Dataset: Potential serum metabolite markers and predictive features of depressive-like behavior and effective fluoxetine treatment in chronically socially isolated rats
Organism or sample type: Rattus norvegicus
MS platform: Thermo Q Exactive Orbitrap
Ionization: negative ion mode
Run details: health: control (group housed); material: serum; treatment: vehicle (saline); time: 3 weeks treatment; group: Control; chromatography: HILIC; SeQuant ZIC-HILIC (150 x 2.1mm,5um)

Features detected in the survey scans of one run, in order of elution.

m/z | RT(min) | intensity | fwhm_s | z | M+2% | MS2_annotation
61.9882 | 0.32 | 1.4e6 | 39 | - | - |
89.0250 | 0.67 | 8.1e6 | 28 | - | - |
244.9084 | 0.79 | 1.1e6 | 10 | - | - |
246.9054 | 0.79 | 1.1e6 | 10 | - | - |
265.1480 | 0.84 | 4.9e7 | 10 | 1 | 4 |
293.1792 | 0.84 | 3.4e7 | 13 | 1 | - | C14H29O4S-
309.1738 | 0.84 | 3.2e6 | 10 | 1 | - |
337.2052 | 0.84 | 1.8e6 | 13 | - | - |
96.9597 | 0.84 | 6.3e5 | 13 | - | - |
381.2314 | 0.84 | 5.9e5 | 13 | - | - |
209.0860 | 0.90 | 9.8e6 | 17 | - | - |
353.2004 | 0.90 | 2.1e6 | 10 | - | - |
230.9972 | 0.96 | 1.2e8 | 13 | - | - |
201.0235 | 0.96 | 2.6e7 | 17 | - | - |
151.0412 | 0.96 | 1.9e7 | 13 | - | - |
325.1843 | 0.96 | 7.2e6 | 10 | - | - | C18H29O3S-
311.1686 | 0.96 | 5.3e6 | 10 | - | - | C11-LAS, C17H28O3S [M-H]-
339.1998 | 0.96 | 3.1e6 | 10 | - | - |
217.0180 | 0.96 | 1.3e6 | 10 | - | - |
129.0571 | 1.01 | 1.2e7 | 10 | - | - |
453.2858 | 1.01 | 5.9e6 | 17 | - | - | cholic acid, C24H40O5 [M+HCOO]-
181.0880 | 1.01 | 4.7e6 | 20 | 1 | - |
112.9871 | 1.01 | 3.3e6 | 10 | - | - |
117.0571 | 1.01 | 2.6e6 | 13 | - | - |
131.0726 | 1.01 | 2.6e6 | 13 | - | - |
279.1237 | 1.01 | 2.3e6 | 20 | - | - |
145.0783 | 1.01 | 2.1e6 | 10 | - | - |
187.0984 | 1.01 | 2.0e6 | 20 | - | - |
165.0566 | 1.01 | 1.5e6 | 27 | - | - |
297.1528 | 1.01 | 1.5e6 | 10 | - | - |
137.0256 | 1.01 | 1.4e6 | 20 | - | - |
137.0984 | 1.01 | 1.2e6 | 20 | - | - |
89.0251 | 1.07 | 1.2e7 | 13 | - | - |
197.8087 | 1.07 | 1.7e6 | 10 | - | - |
498.2892 | 1.07 | 1.1e6 | 13 | 1 | - |
91.0044 | 1.07 | 9.0e5 | 13 | - | - |
291.0663 | 1.07 | 6.8e5 | 13 | - | - |
160.8431 | 1.07 | 6.4e5 | 13 | - | - |
162.8402 | 1.07 | 6.1e5 | 13 | - | - |
132.8691 | 1.07 | 5.7e5 | 17 | - | - |
185.1192 | 1.18 | 4.2e6 | 11 | 1 | - |
141.1298 | 1.18 | 1.0e6 | 14 | - | - |
311.2229 | 1.18 | 7.2e5 | 11 | - | - |
187.1348 | 1.24 | 9.5e5 | 14 | 1 | - |
221.0380 | 1.24 | 7.2e5 | 11 | - | - |
157.0880 | 1.24 | 5.8e5 | 11 | - | - |
61.9883 | 1.30 | 3.1e6 | 27 | - | - |
181.0879 | 1.30 | 1.2e6 | 14 | 1 | - |
159.1037 | 1.30 | 1.1e6 | 14 | - | - |
263.0496 | 1.30 | 9.6e5 | 10 | - | - |
195.0305 | 1.30 | 7.0e5 | 10 | - | - |
145.0783 | 1.36 | 1.1e6 | 14 | - | - |
251.0864 | 1.36 | 1.0e6 | 21 | - | - |
437.2909 | 1.36 | 9.5e5 | 10 | - | - |
201.1140 | 1.36 | 7.5e5 | 10 | - | - |
271.2279 | 1.36 | 5.7e5 | 10 | - | - | C16H31O3-
129.0571 | 1.41 | 4.0e7 | 10 | 1 | - |
117.0572 | 1.41 | 1.0e7 | 10 | - | - |
137.0256 | 1.41 | 6.1e6 | 14 | - | - |
145.0518 | 1.41 | 5.5e6 | 17 | - | - |
131.0726 | 1.41 | 3.1e6 | 14 | - | - |
158.0833 | 1.41 | 1.9e6 | 14 | - | - |
104.0446 | 1.41 | 8.0e5 | 14 | - | - |
187.0984 | 1.41 | 7.4e5 | 10 | - | - |
154.0521 | 1.41 | 5.2e5 | 14 | - | - |
166.0600 | 1.41 | 5.2e5 | 14 | - | - |
129.0207 | 1.47 | 1.9e6 | 23 | - | - |
161.0465 | 1.47 | 1.7e6 | 16 | - | - |
265.1478 | 1.52 | 4.0e7 | 10 | - | - |
178.0518 | 1.52 | 2.8e7 | 10 | - | - |
279.1634 | 1.52 | 2.0e7 | 10 | - | - |
293.1791 | 1.52 | 6.4e6 | 13 | - | - | C14H29O4S-
173.0827 | 1.52 | 1.3e6 | 13 | - | - |
89.0251 | 1.58 | 7.3e8 | 13 | - | - |
230.9972 | 1.58 | 5.6e8 | 10 | 1 | - |
201.0234 | 1.58 | 2.1e8 | 10 | - | - |
151.0410 | 1.58 | 7.7e7 | 10 | 1 | - |
112.9870 | 1.58 | 4.0e7 | 10 | - | - |
121.0673 | 1.58 | 5.1e6 | 16 | - | - |
91.0293 | 1.58 | 4.6e6 | 10 | - | - |
325.1840 | 1.58 | 3.7e6 | 16 | - | - |
311.1685 | 1.58 | 3.0e6 | 16 | - | - |
245.0124 | 1.58 | 2.3e6 | 10 | - | - |
110.9771 | 1.58 | 1.6e6 | 13 | - | - |
339.1995 | 1.58 | 1.3e6 | 29 | - | - |
453.2855 | 1.58 | 1.3e6 | 10 | - | - |
116.9085 | 1.58 | 1.1e6 | 13 | - | - |
118.9053 | 1.58 | 7.3e5 | 13 | - | - |
71.0139 | 1.58 | 6.4e5 | 16 | - | - |
89.0251 | 1.63 | 3.0e8 | 20 | - | - |
329.0271 | 1.63 | 1.2e7 | 10 | - | - |
147.0675 | 1.63 | 1.0e7 | 13 | - | - |
239.9975 | 1.63 | 7.1e6 | 10 | - | - |
115.0414 | 1.63 | 5.6e6 | 13 | - | - |
87.0094 | 1.63 | 1.5e6 | 49 | - | - |
175.0619 | 1.63 | 1.2e6 | 16 | - | - |
160.0414 | 1.63 | 1.2e6 | 13 | - | - |
331.0228 | 1.63 | 9.8e5 | 10 | - | - |
187.0426 | 1.63 | 8.1e5 | 23 | - | - |
133.0519 | 1.74 | 6.9e6 | 20 | 1 | 1 |
204.0671 | 1.74 | 1.7e6 | 16 | - | - |
225.0443 | 1.74 | 6.6e5 | 13 | - | - |
218.1038 | 1.79 | 2.1e7 | 13 | - | - |
173.9874 | 1.79 | 3.1e6 | 10 | - | - |
129.0207 | 1.79 | 2.1e6 | 10 | 1 | - |
281.0989 | 1.79 | 1.2e6 | 10 | - | - |
430.1272 | 1.79 | 6.9e5 | 10 | 1 | - |
333.0075 | 1.85 | 2.9e6 | 13 | 1 | - | C15H9O7S-
129.0570 | 1.85 | 1.0e6 | 39 | - | - |
89.0224 | 1.85 | 9.7e5 | 10 | - | - |
188.0936 | 1.85 | 7.9e5 | 13 | - | - |
321.0437 | 1.90 | 4.8e6 | 13 | 1 | 4 |
90.0284 | 1.90 | 3.6e6 | 29 | - | - |
231.0777 | 1.90 | 1.3e6 | 10 | - | - |
61.9882 | 1.90 | 1.2e6 | 23 | - | - |
287.0883 | 1.96 | 2.3e6 | 13 | - | - |
277.0594 | 1.96 | 2.1e6 | 13 | - | - |
241.0831 | 1.96 | 1.6e6 | 16 | - | - |
73.0294 | 1.96 | 8.7e5 | 13 | - | - |
89.0250 | 2.06 | 6.6e7 | 16 | - | - |
117.0206 | 2.06 | 2.1e7 | 13 | - | - |
89.0250 | 2.17 | 8.1e7 | 46 | - | - |
75.0089 | 2.17 | 9.1e5 | 16 | 1 | - |
61.9882 | 2.17 | 6.4e5 | 16 | - | - |
116.0366 | 2.22 | 2.2e6 | 13 | 1 | - |
157.9018 | 2.22 | 6.6e5 | 16 | - | - |
211.0288 | 2.28 | 1.0e7 | 13 | 1 | 4 |
178.8812 | 2.28 | 7.6e5 | 23 | 1 | 41 |
298.9786 | 2.33 | 9.4e6 | 10 | 1 | 35 |
242.9969 | 2.33 | 2.1e6 | 10 | 1 | - |
161.0465 | 2.33 | 1.5e6 | 13 | 1 | 13 | C6H9O5-
181.0516 | 2.39 | 5.6e6 | 10 | 1 | - |
222.0810 | 2.39 | 2.0e6 | 13 | - | - |
135.0465 | 2.39 | 6.1e5 | 10 | 1 | - |
233.0128 | 2.44 | 1.2e6 | 24 | 1 | - |
217.0180 | 2.44 | 1.0e6 | 13 | 1 | - | C8H9O5S-
188.0031 | 2.50 | 4.5e6 | 13 | 1 | 4 |
253.0177 | 2.50 | 1.1e6 | 17 | 1 | - | C11H9O5S-
146.0470 | 2.50 | 5.2e5 | 13 | - | - |
160.0625 | 2.56 | 1.7e6 | 13 | 1 | - |
635.4532 | 2.56 | 5.5e5 | 17 | 1 | 11 |
607.4216 | 2.61 | 2.9e6 | 17 | 1 | 8 |
204.9817 | 2.67 | 1.4e6 | 17 | - | - | C6H5O6S-
273.0727 | 2.67 | 9.1e5 | 13 | - | - |
227.0679 | 2.67 | 6.7e5 | 13 | - | - |
142.0520 | 2.67 | 6.1e5 | 17 | 1 | - |
256.0650 | 2.67 | 5.5e5 | 17 | 1 | 3 |
263.0439 | 2.67 | 5.4e5 | 13 | - | - |
579.3908 | 2.72 | 7.4e6 | 17 | 1 | 8 | C33H55O8-
642.3863 | 2.72 | 5.7e5 | 14 | 1 | - |
87.0093 | 2.78 | 4.6e6 | 23 | - | - |
133.0518 | 2.78 | 1.2e6 | 13 | - | - |
217.0179 | 2.78 | 7.2e5 | 17 | 1 | - | C8H9O5S-
615.3674 | 2.78 | 6.6e5 | 17 | 1 | 28 |
551.3587 | 2.84 | 2.7e6 | 13 | 1 | 7 |
193.0511 | 2.89 | 1.9e6 | 17 | 1 | - |
82.9545 | 2.89 | 1.7e6 | 10 | - | - |
226.0184 | 2.89 | 1.6e6 | 13 | 1 | 3 |
128.0366 | 2.95 | 3.2e7 | 20 | 1 | 1 |
273.0074 | 2.95 | 2.1e7 | 17 | 1 | 4 |
242.9969 | 2.95 | 4.6e6 | 17 | 1 | 4 | C9H7O6S-
182.0468 | 2.95 | 2.4e6 | 16 | 1 | - |
464.3013 | 2.95 | 1.7e6 | 13 | 1 | 4 |
257.0780 | 2.95 | 1.2e6 | 13 | 1 | - |
514.0114 | 2.95 | 6.9e5 | 13 | 1 | - |
119.0515 | 2.95 | 6.7e5 | 17 | 1 | - |
138.0572 | 2.95 | 5.6e5 | 16 | 1 | - |
160.0447 | 3.00 | 6.3e6 | 13 | - | - |
239.9975 | 3.00 | 2.0e6 | 16 | 1 | 5 | C9H6NO5S-
215.1043 | 3.00 | 9.5e5 | 16 | 1 | - | C9H16N2O4 [M-H]-
268.9971 | 3.00 | 9.2e5 | 13 | 1 | 7 |
315.0479 | 3.06 | 4.8e6 | 13 | 1 | 8 |
164.0519 | 3.06 | 1.1e6 | 13 | - | - |
414.0960 | 3.16 | 8.3e5 | 16 | 1 | 31 |
245.0126 | 3.22 | 5.0e6 | 19 | 1 | 4 |
110.9771 | 3.27 | 1.6e6 | 16 | - | - |
126.9063 | 3.38 | 4.1e7 | 13 | - | - |
89.0250 | 3.43 | 4.7e7 | 16 | 1 | 1 |
61.9883 | 3.43 | 7.7e6 | 19 | - | - |
242.9969 | 3.43 | 4.5e6 | 19 | 1 | 4 | C9H7O6S-
297.0977 | 3.43 | 2.9e6 | 22 | 1 | - |
119.0362 | 3.49 | 3.8e7 | 16 | 1 | 1 |
87.0093 | 3.49 | 3.3e7 | 13 | 1 | 1 |
246.9918 | 3.49 | 1.6e7 | 13 | 1 | 4 |
128.0366 | 3.49 | 1.1e7 | 13 | 1 | - |
261.0072 | 3.49 | 8.3e6 | 13 | 1 | 4 |
160.0447 | 3.49 | 2.9e6 | 13 | 1 | - |
226.0183 | 3.49 | 2.6e6 | 13 | 1 | - |
230.9971 | 3.49 | 2.3e6 | 13 | 1 | - |
333.0072 | 3.49 | 2.1e6 | 13 | 1 | - |
129.0570 | 3.49 | 1.9e6 | 16 | 1 | - |
621.4011 | 3.49 | 1.5e6 | 13 | 1 | - |
133.0518 | 3.49 | 1.5e6 | 16 | 1 | - |
229.0389 | 3.49 | 1.1e6 | 13 | - | - |
164.0519 | 3.49 | 6.6e5 | 13 | - | - |
93.0350 | 3.49 | 6.5e5 | 13 | 1 | - |
225.0882 | 3.49 | 6.1e5 | 16 | - | - |
496.2735 | 3.49 | 5.7e5 | 16 | - | - |
181.0515 | 3.49 | 5.5e5 | 13 | - | - |
257.0778 | 3.49 | 5.3e5 | 10 | - | - |
